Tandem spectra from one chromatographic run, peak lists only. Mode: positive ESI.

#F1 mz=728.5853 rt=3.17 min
257.2495  2.22
309.2091  8.83
310.2124  4.83
323.2310  2.17
383.2532  4.51
384.2645  3.92
443.2747  6.41
444.2739  10.91
608.4946  3.37
608.5164  2.43
667.5227  4.63
668.5190  100.00
687.4878  2.02
711.5634  4.10
728.5816  58.54

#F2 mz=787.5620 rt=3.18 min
309.2099  20.00
383.2506  7.67
401.2568  4.53
443.2672  76.76
503.1987  1.92
635.4730  1.74
635.4955  7.04
653.4966  6.75
667.5170  3.85
727.5385  32.86
787.5616  100.00

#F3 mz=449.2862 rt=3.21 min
59.0629  100.00
104.9916  3.07
307.2510  2.89
367.2818  45.83
389.2615  11.65

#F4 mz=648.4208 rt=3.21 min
193.1240  3.14
256.2972  10.01
257.2989  11.18
258.3026  5.24
259.1590  11.51
307.0875  4.39
310.1435  9.28
323.2242  20.68
339.2930  7.32
339.3069  2.71
367.2805  5.53
382.1690  2.45
390.2728  5.34
507.4014  19.78
607.4505  2.47
607.4931  28.74
607.5211  4.24
648.4197  100.00

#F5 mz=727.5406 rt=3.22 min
309.2099  13.22
323.2256  4.10
383.2460  5.87
443.2672  21.40
607.5008  4.38
667.5168  100.00
727.5328  8.67

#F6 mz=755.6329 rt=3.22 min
59.0639  8.89
329.2383  4.77
329.2518  1.91
364.2936  2.68
365.1416  5.03
408.3234  2.84
411.2400  23.99
695.4251  1.39
695.4823  11.10
695.4937  1.85
695.5137  12.82
720.4567  3.77
755.6282  100.00

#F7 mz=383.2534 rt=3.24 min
157.1001  4.43
301.1403  29.17
323.2267  100.00
365.3364  4.50
366.3574  3.78
383.2505  50.37

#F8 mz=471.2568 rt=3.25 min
59.0668  0.95
86.0737  5.11
86.0846  1.15
113.0621  1.32
193.1284  2.29
248.1363  2.60
329.2534  3.74
389.2532  2.44
412.2062  3.35
413.2621  37.92
427.1881  2.56
435.4071  2.58
436.3958  1.72
453.3205  0.88
454.2165  2.64
454.2300  3.96
454.3564  6.16
471.2560  100.00

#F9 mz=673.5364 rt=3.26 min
227.1347  1.95
282.3152  20.91
283.3195  11.67
315.2260  1.54
329.2405  73.54
367.2659  3.46
367.2898  10.47
389.2635  8.31
394.3091  3.43
395.2970  2.15
560.0497  2.30
613.5186  6.42
638.4686  2.73
664.9120  4.18
673.5352  100.00

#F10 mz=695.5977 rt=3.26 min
59.0631  2.78
282.3110  3.64
329.2547  3.93
350.3039  6.76
351.3056  100.00
413.2675  6.61
580.5392  56.07
580.5782  10.45
635.3856  5.46
635.4645  8.20
635.4933  10.93
677.4602  3.76
686.9185  3.79
686.9343  21.38
695.5908  30.21

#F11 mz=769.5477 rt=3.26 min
59.0611  1.03
177.1140  4.09
221.1452  0.79
379.1843  2.08
379.3052  1.04
413.2556  2.72
474.3376  1.16
491.4735  2.37
709.4810  9.25
709.5087  1.42
710.4998  2.14
711.4613  1.43
711.5095  8.56
731.4131  1.45
752.5602  2.20
752.5854  1.47
761.0320  12.70
769.5467  100.00

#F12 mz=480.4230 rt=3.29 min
88.1124  15.61
89.1158  6.63
167.9928  16.33
213.2250  2.96
271.2639  6.86
308.3335  13.53
326.3391  5.83
329.3036  7.75
338.1982  4.21
339.2841  3.50
339.3061  2.78
420.2138  3.68
439.3265  2.84
462.2488  7.72
462.3391  4.87
462.3874  2.80
463.3997  73.58
480.4174  100.00

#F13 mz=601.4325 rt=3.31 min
323.3517  32.05
413.2585  33.46
413.3181  68.30
413.3367  20.91
426.3330  25.48
454.3578  57.01
463.2848  51.64
467.2023  38.54
479.6790  36.03
481.2162  100.00
481.2354  30.09
497.1780  22.94
499.2346  35.25
525.3749  29.85
541.2207  78.16
541.3057  23.93
541.3199  52.66
550.0296  33.76

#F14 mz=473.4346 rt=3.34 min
59.0634  24.91
83.0647  4.26
88.0852  3.25
88.1134  25.33
88.1258  3.25
301.1424  4.50
349.2613  3.88
353.2423  4.55
361.1838  13.15
411.9370  2.11
413.2647  100.00
414.2789  17.96
415.2790  3.88
455.3514  3.32
455.3724  3.32
456.3503  4.43
456.3775  2.22

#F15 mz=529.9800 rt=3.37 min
58.0677  1.20
140.1412  8.26
256.2646  29.42
417.2978  2.02
417.8530  3.03
473.9197  16.81
473.9355  2.92
528.2924  1.36
529.9791  100.00

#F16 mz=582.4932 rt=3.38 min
89.0604  1.78
161.1184  2.32
197.2267  3.01
256.3049  1.65
257.2442  1.91
270.3153  77.98
285.2737  4.16
302.1506  1.66
303.1482  3.08
431.3664  4.62
481.2246  2.09
565.4749  15.37
582.4872  100.00

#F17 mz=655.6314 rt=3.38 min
270.3157  100.00
271.3229  12.13
284.2932  3.31
297.1374  2.54
377.3178  2.86
386.3427  6.27
582.2564  3.56
582.3041  9.48
638.3026  26.22
638.3444  65.92
638.4019  3.72

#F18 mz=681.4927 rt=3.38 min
89.0624  1.81
133.0865  2.25
177.1107  2.69
221.1408  1.52
270.3212  3.00
397.2920  1.31
398.2855  1.17
496.2757  3.74
538.3233  1.36
552.3210  2.01
552.3432  2.06
607.3743  4.32
608.3917  7.39
663.3823  1.50
664.4612  24.93
672.9767  11.23
679.3375  2.28
681.4949  100.00

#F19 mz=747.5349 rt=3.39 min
184.0698  2.81
270.3096  2.27
270.3238  7.26
310.3101  1.46
338.3622  2.28
339.3743  1.53
356.2686  2.35
356.3902  26.59
357.1509  2.35
357.3775  4.43
357.3960  11.74
402.9366  3.32
413.2523  5.89
414.2486  1.69
606.5756  4.08
703.1677  3.29
739.0168  4.50
747.5344  100.00

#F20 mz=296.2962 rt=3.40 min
121.0290  3.49
149.0238  100.00
205.0859  17.02
279.1576  18.48
296.2943  20.42

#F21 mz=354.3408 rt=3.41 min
59.0642  1.91
149.0659  1.36
155.1446  3.42
183.1687  1.91
239.1992  2.07
252.1734  1.65
284.2943  20.57
291.3061  1.52
294.3164  1.53
296.2988  2.04
308.3368  1.69
309.2231  1.57
336.3231  3.81
336.3619  66.21
337.2088  2.45
337.2321  1.36
337.3219  11.74
354.3382  100.00

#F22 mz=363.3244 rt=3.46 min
127.0767  1.00
139.0688  0.80
149.0226  6.76
209.1515  10.05
251.0462  1.47
251.1266  2.66
251.1984  27.71
306.3176  0.56
328.2883  3.07
346.3006  1.53
363.3231  100.00

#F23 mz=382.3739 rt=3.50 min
59.0639  2.62
102.1267  1.48
103.1306  1.77
183.1778  1.55
281.1658  1.45
294.2828  1.74
322.2418  4.06
322.3423  1.55
323.2338  1.82
324.3267  28.54
326.3055  2.80
347.3334  2.65
354.3754  20.09
364.3407  1.77
364.3596  3.74
365.2407  2.02
365.3415  4.90
382.3745  100.00

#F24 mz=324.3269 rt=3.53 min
57.0756  0.80
81.0725  0.51
83.0736  0.51
100.0753  1.33
149.0224  11.12
179.1044  0.56
205.0912  3.33
223.1054  1.68
223.1254  0.63
265.1249  0.91
279.1613  6.82
280.2512  1.41
282.1444  0.94
282.1900  1.82
282.3141  0.94
306.2766  0.74
306.3100  0.98
324.3254  100.00

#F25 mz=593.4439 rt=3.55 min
89.0608  3.29
133.0880  5.57
155.1021  1.49
177.1054  1.46
177.1146  2.38
199.1239  2.48
284.2936  10.16
284.3253  1.56
296.2912  3.26
296.3316  70.70
298.3111  24.26
310.3068  10.55
324.3286  1.73
558.4113  1.51
575.4901  1.53
584.9318  27.64
591.5488  1.75
593.4442  100.00

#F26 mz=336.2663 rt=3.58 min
84.0852  1.05
109.1005  0.80
149.0257  2.80
149.0369  0.93
151.0979  0.94
157.0499  1.44
192.1165  1.59
240.2760  1.78
294.1646  0.65
294.2191  2.62
301.1361  1.99
318.2948  3.41
319.2939  6.82
336.2662  100.00

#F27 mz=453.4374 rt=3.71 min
59.0635  100.00
88.1117  6.18
139.1180  2.59
151.1473  8.10
163.1120  4.21
169.1308  21.41
240.1556  3.40
366.3265  4.20
393.0410  13.06
393.2881  13.06
400.2639  17.57
413.2698  22.32
435.3842  13.74

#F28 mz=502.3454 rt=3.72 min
289.0972  8.42
292.2045  2.91
313.2725  2.30
345.1656  14.29
390.3315  2.78
401.2239  100.00
457.2878  84.47
467.3648  4.69
467.3874  4.69
485.3464  12.66
502.3447  98.83

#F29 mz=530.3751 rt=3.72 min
58.0674  0.67
74.0985  11.61
88.1209  0.62
132.1417  1.02
140.1483  1.83
141.1472  0.52
204.9854  1.58
256.2674  2.12
341.3039  0.82
346.2464  3.90
401.2161  3.10
417.2982  2.71
473.9057  1.44
473.9285  6.87
474.4120  8.65
489.2682  1.47
495.4034  1.47
530.3766  100.00

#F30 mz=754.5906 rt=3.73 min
296.3315  3.80
297.3412  4.01
298.3152  33.05
298.3475  100.00
401.2264  14.99
413.2612  2.13
457.2902  27.26
458.2961  2.41
476.3191  2.45

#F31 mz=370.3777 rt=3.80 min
58.0676  5.95
59.0636  83.24
88.1116  6.22
201.9584  4.75
254.2830  13.86
310.3069  14.73
311.3133  4.13
312.3277  12.91
314.3062  49.80
324.3297  5.82
325.3292  69.14
352.3203  6.07
352.3524  50.83
352.3943  100.00
353.2798  7.54
353.3401  71.85

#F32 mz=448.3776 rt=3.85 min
133.0973  3.29
149.0584  4.18
285.2402  2.89
365.2994  4.36
367.3403  12.30
371.1156  3.30
390.3527  10.99
411.0721  4.63
413.2967  6.38
413.3179  4.64
413.3534  5.80
430.3765  10.06
430.4000  3.55
430.9199  4.74
431.3038  12.45
431.3382  4.74
431.3801  8.29
448.3842  100.00

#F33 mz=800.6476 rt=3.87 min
149.0229  5.93
150.0242  1.64
167.0356  1.65
261.1473  1.04
279.1577  1.54
280.1682  1.72
281.1597  1.17
285.2782  1.40
329.3068  4.37
391.2852  11.77
392.2870  19.23
393.2931  11.75
475.3926  3.10
738.6615  1.00
782.5350  0.88
782.5723  0.99
783.6301  4.83
800.6482  100.00

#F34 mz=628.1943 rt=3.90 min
149.0359  4.34
207.0280  5.11
223.0658  30.03
266.9939  17.00
281.0493  17.19
297.0780  4.81
301.1435  4.32
341.0223  14.58
341.0422  4.59
350.3566  5.32
355.0709  75.15
371.1009  100.00
389.1255  5.61
429.0945  19.19
445.1059  11.08
445.1259  15.86
593.1447  8.41
628.1949  73.63

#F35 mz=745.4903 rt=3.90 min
149.0161  1.51
184.0734  3.37
191.1473  2.57
354.3721  7.00
354.4047  3.50
354.4210  4.67
355.3437  4.68
413.2646  4.41
630.5580  11.68
727.5344  5.02
743.1019  3.38
745.4959  100.00

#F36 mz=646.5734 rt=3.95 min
256.1583  4.85
256.3003  100.00
368.3815  2.09
397.2675  3.26
399.2583  4.48
399.2839  2.30
439.3481  2.67
453.3569  3.09
586.8423  3.08
611.4413  2.25
628.5098  2.28
646.5711  35.03

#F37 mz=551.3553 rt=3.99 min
272.2947  15.56
273.2979  17.91
284.3302  2.13
399.2737  1.20
427.2953  0.77
491.2520  0.72
491.2924  0.58
533.3926  0.75
551.3483  100.00

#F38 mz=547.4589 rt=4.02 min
284.3297  2.82
292.2025  5.55
362.1575  2.18
399.2742  7.87
400.2769  21.22
417.2157  4.79
417.3415  3.04
418.2244  8.93
427.3062  6.40
428.3089  23.62
474.2858  12.13
512.4120  2.56
529.4020  2.02
530.3487  63.67
530.4328  100.00
547.4584  24.79

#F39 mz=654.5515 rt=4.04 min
284.3316  100.00
285.3341  2.49
654.5520  15.93

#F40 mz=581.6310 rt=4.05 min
184.0714  11.91
185.0753  2.73
284.3307  100.00
285.3288  2.74
301.1411  2.24
302.1442  3.25
581.6344  15.16

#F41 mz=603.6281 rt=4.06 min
284.3295  100.00
285.3375  2.27
415.3416  3.65
603.6326  33.03

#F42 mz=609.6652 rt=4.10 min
284.3314  100.00
285.3334  3.11
326.3417  30.13
609.6657  28.42

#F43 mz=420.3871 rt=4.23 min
71.0883  3.66
127.1473  2.54
149.0223  10.68
150.0247  4.18
293.1777  2.96
294.1871  2.28
325.0348  2.53
350.3409  100.00
367.3327  3.12
385.3420  2.03
403.3972  2.08
420.3838  88.04

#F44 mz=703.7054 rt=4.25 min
184.0741  3.46
284.3309  100.00
285.3350  65.33
312.3640  19.32
313.3645  22.44
350.3404  8.12
420.3830  20.07

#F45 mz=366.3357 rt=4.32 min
88.1135  100.00
110.0604  2.24
279.0917  3.07
296.3307  3.01
324.3246  2.02
348.3271  8.93
366.3347  56.59

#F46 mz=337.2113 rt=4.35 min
59.0634  100.00
277.0942  2.97
279.0952  5.48
337.2140  55.76

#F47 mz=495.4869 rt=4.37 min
88.1119  1.10
268.2953  1.12
284.3292  1.37
301.1394  1.34
308.3328  1.56
348.3192  1.98
349.3328  3.63
408.3801  1.25
411.9413  0.83
413.2676  32.18
419.4160  0.84
434.4682  1.21
460.4533  1.99
477.2256  1.68
477.4720  14.16
477.4921  7.18
478.4598  4.61
495.4889  100.00

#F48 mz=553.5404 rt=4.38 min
284.3290  4.90
285.3413  2.61
477.4790  19.45
478.4720  5.00
495.2107  2.02
495.4899  100.00
536.4626  27.88
553.5443  17.11

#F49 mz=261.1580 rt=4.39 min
98.9759  100.00
99.9821  15.70
140.0057  24.77
141.0051  34.17
141.0372  6.21
159.0022  26.39
159.0324  46.19
159.9965  29.79
201.0659  22.25
261.1563  33.81

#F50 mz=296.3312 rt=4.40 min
121.0282  3.30
149.0230  100.00
205.0867  19.19
279.1592  20.83
296.3290  8.39

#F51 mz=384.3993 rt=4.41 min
58.0697  0.90
112.1105  1.18
256.2759  1.34
284.2990  1.80
296.2962  2.80
301.1382  1.13
302.1457  5.82
310.3124  5.72
313.3166  0.99
327.3358  1.18
328.3137  2.66
328.3665  1.77
349.3395  2.93
366.3751  4.80
366.4062  7.87
367.2714  2.32
367.3633  16.75
384.3936  100.00

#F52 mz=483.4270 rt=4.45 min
59.0625  19.50
132.1371  29.80
146.1519  4.14
200.1204  3.88
270.3134  14.65
284.3237  5.01
285.3261  3.47
396.3921  15.01
423.3197  75.20
425.3813  11.31
425.4284  12.72
442.2983  45.66
448.4261  17.42
465.3339  13.31
465.4056  7.39
466.4001  2.96
466.4458  2.96
483.4288  100.00

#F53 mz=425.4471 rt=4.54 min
59.0611  2.32
59.0650  3.48
88.0777  7.94
88.1134  100.00
100.1277  2.42
102.1277  2.75
282.3097  4.06
297.1606  4.17
298.3102  4.17
322.3036  4.34
324.3308  3.27
326.3414  19.10
365.3518  3.46
407.3728  6.71
407.4426  4.88
408.3571  13.43
408.3824  7.33
425.4492  76.22

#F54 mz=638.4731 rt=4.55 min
166.1411  2.86
270.3163  2.69
271.3132  3.85
298.3434  2.42
299.3489  3.03
301.1421  100.00
326.3448  6.54
341.3260  5.61
360.3229  10.55
473.3323  2.03
534.2677  7.29
597.4233  9.47
620.4612  2.91
621.2924  5.99
621.3077  9.61
621.5200  2.33
638.4727  44.07

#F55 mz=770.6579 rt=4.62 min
296.3302  2.03
298.3120  100.00
298.3448  33.67
361.1925  18.47
417.2565  23.77
473.3167  49.45
474.3208  4.92
475.3253  4.85

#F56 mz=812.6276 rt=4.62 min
254.2856  5.26
339.3558  2.09
339.3831  2.83
340.3205  33.62
340.3475  2.50
340.3932  100.00
361.1975  2.97
361.2821  2.46
362.1959  2.67
417.2546  5.79
418.2622  4.79
419.2739  2.21
473.3179  9.86
474.3194  13.80
475.3246  12.00
627.5408  4.32
795.5200  2.69

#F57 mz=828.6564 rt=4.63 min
298.3083  2.14
338.3336  2.38
354.3740  3.63
354.4126  21.66
355.4110  42.45
356.3500  100.00
356.4156  17.17
474.3286  2.32
531.3743  5.32

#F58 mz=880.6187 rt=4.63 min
361.1962  2.60
417.2565  7.81
473.3187  73.29
490.3479  19.32
695.5010  100.00
880.6208  7.87

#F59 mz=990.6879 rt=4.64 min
361.1841  2.56
417.2684  11.29
473.3213  54.10
518.3736  100.00

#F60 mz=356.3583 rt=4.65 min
59.0636  18.00
114.0910  2.52
212.2077  2.36
252.2648  2.11
268.2664  2.27
270.2707  2.67
280.2973  2.42
298.3095  11.87
304.3100  6.71
322.3191  7.66
338.3419  24.32
339.3452  100.00

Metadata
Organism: Mus musculus
Sample: material: dorsal root ganglia; time: 24 weeks of age; treatment: control diet; strain: C57BL/6
Dataset: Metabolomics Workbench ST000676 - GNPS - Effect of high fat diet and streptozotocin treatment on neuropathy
